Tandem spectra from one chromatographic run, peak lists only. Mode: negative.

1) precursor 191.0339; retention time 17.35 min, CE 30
Ion m/z	RelativeIntensity
58.9933	9
87.9237	6
102.9472	100
103.9191	5
111.0072	4
130.0162	4
142.9926	2
146.9373	35
160.8403	2
170.9855	4

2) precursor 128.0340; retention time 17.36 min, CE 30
Ion m/z	RelativeIntensity
54.9912	43
70.8457	100
122.7564	42
128.0331	73

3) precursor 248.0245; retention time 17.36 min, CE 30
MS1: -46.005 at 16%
Ion m/z	RelativeIntensity
103.0006	21
173.0266	18
174.0240	79
175.0190	48
201.0218	19
202.0193	100
203.0145	62
218.0309	20
219.0259	15
220.0296	15

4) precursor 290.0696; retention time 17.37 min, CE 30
Ion m/z	RelativeIntensity
130.0167	46
131.0123	62
144.0315	80
145.0284	100
159.0445	8
186.9976	13
207.0044	8
244.0293	7
246.0635	18
247.0583	12

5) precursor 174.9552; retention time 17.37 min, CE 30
Ion m/z	RelativeIntensity
111.0053	6
118.9649	10
129.9998	2
146.9593	100
154.9908	11
160.9760	15
169.8148	2
174.9554	12

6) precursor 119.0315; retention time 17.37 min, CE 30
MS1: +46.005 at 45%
Ion m/z	RelativeIntensity
52.4272	19
59.1887	19
62.3306	20
63.4110	19
67.9862	21
69.8285	100
109.9545	19

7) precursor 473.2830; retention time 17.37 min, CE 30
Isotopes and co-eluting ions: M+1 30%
Ion m/z	RelativeIntensity
328.9814	1
348.9913	1
473.2864	100

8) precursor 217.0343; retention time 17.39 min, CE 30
Ion m/z	RelativeIntensity
86.0086	6
87.0051	6
143.0348	4
144.0316	12
171.0306	13
172.0274	37
174.0417	2
199.0223	2
200.0198	4
217.0329	100

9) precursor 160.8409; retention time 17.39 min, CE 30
Ion m/z	RelativeIntensity
72.9627	2
99.0444	2
105.0158	6
115.9881	2
116.9274	5
120.9890	3
131.0123	3
131.9835	6
132.9801	12
160.8403	100

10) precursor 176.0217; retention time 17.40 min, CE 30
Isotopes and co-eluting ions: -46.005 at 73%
Ion m/z	RelativeIntensity
92.9946	39
113.0007	38
118.9648	8
130.0167	17
130.9952	20
144.0314	7
146.9609	100
147.9631	7
154.9915	10
176.0207	21

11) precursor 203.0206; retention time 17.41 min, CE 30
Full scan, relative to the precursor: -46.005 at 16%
Ion m/z	RelativeIntensity
129.0197	7
130.0166	19
156.0186	2
157.0152	36
158.0108	100
160.0274	2
182.9855	1

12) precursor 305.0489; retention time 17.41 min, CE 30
Ion m/z	RelativeIntensity
130.0167	15
131.0124	17
145.0284	20
173.0270	37
174.0243	100
175.0193	50
234.1838	14
262.0388	13
287.0394	46
288.0336	43

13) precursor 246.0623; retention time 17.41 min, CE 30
Ion m/z	RelativeIntensity
101.0209	6
173.0269	17
176.9971	7
180.9881	11
201.0219	22
204.9881	8
218.0327	11
219.0269	9
226.9951	6
246.0631	100

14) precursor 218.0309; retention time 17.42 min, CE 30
Ion m/z	RelativeIntensity
86.0085	3
87.0051	6
143.0348	1
144.0314	8
145.0285	7
171.0304	3
172.0275	24
173.0226	23
200.0197	2
218.0311	100

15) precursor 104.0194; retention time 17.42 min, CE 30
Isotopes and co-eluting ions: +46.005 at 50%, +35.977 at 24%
Ion m/z	RelativeIntensity
51.7603	47
63.7341	43
71.3426	100
85.3930	55

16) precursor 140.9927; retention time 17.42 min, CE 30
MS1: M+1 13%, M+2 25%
Ion m/z	RelativeIntensity
60.6044	86
82.6019	89
83.3309	94
100.0049	85
110.0048	100

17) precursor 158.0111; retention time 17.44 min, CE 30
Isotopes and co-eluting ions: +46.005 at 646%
Ion m/z	RelativeIntensity
87.0052	3
92.9947	4
102.9879	6
112.0048	3
113.0019	3
114.9876	10
129.0202	11
130.0167	100
131.0124	97
158.0109	23

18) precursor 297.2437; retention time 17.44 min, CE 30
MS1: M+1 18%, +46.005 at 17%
Ion m/z	RelativeIntensity
83.0488	11
99.0799	2
112.9848	4
213.1848	4
248.9960	1
253.2540	11
256.9832	3
276.9884	3
279.2327	9
297.2440	100

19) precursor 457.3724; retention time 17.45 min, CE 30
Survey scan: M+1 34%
Ion m/z	RelativeIntensity
131.0152	2
295.2472	8
313.2580	22
314.2590	2
331.2687	23
332.2716	3
367.3048	8
385.3157	64
386.3148	8
457.3708	100

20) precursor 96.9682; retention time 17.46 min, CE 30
Ion m/z	RelativeIntensity
59.6226	2
71.9055	4
78.9574	100

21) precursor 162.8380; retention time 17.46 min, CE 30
Ion m/z	RelativeIntensity
88.0075	2
89.0034	5
92.9938	5
116.9982	2
118.9906	22
130.0153	2
131.0123	5
142.9909	10
144.0314	2
162.8380	100

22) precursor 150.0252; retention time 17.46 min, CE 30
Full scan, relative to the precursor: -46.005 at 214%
Ion m/z	RelativeIntensity
104.0195	54
105.0160	100
130.0157	32
131.0123	40
143.8758	6

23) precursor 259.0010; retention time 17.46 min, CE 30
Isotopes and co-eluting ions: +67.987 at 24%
Ion m/z	RelativeIntensity
102.9473	14
128.0235	20
129.0198	100
130.0166	68
146.9373	41
154.9913	20
174.9975	34
216.0383	26
217.0352	15
242.0348	18

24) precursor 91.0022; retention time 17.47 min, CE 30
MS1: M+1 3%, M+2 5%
Ion m/z	RelativeIntensity
70.7468	100
74.1892	37
77.7282	37

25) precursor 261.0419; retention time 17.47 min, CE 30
Ion m/z	RelativeIntensity
129.0198	25
130.0166	100
131.0123	59
216.0389	3
217.0357	16
218.0309	27
219.0268	4
243.0305	8
244.0290	8
261.0434	9

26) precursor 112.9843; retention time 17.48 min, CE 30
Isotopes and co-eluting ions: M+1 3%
Ion m/z	RelativeIntensity
68.9944	100
69.9971	2
70.9964	6
112.9837	6

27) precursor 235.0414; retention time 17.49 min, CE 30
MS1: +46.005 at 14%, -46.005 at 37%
Ion m/z	RelativeIntensity
89.0036	27
102.0036	26
102.9997	100
170.9879	16
188.0397	29
189.0363	68
194.9863	15
214.9942	23
217.0325	30
218.0316	44

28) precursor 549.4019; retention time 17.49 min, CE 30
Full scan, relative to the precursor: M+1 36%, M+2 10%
Ion m/z	RelativeIntensity
413.1852	23
503.3944	100
504.4013	32
534.9364	20

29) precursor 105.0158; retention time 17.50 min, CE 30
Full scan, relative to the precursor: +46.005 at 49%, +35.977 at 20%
Ion m/z	RelativeIntensity
57.7513	26
58.5075	30
62.0826	29
70.0288	28
70.3814	100
71.0191	29
95.5176	27

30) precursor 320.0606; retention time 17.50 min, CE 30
Ion m/z	RelativeIntensity
131.0123	33
174.0243	73
175.0192	100
188.0397	54
189.0365	55
276.0550	31
288.0339	32
301.0521	31
302.0503	71
303.0488	30

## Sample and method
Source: Homo sapiens
Instrument: Agilent 6545 QTOF
Extract: 80% methanol
Material: breast cancer cells
Genotype: KDM2B knockdown (shKDM2B)
Strain: MDA-MB-231
Run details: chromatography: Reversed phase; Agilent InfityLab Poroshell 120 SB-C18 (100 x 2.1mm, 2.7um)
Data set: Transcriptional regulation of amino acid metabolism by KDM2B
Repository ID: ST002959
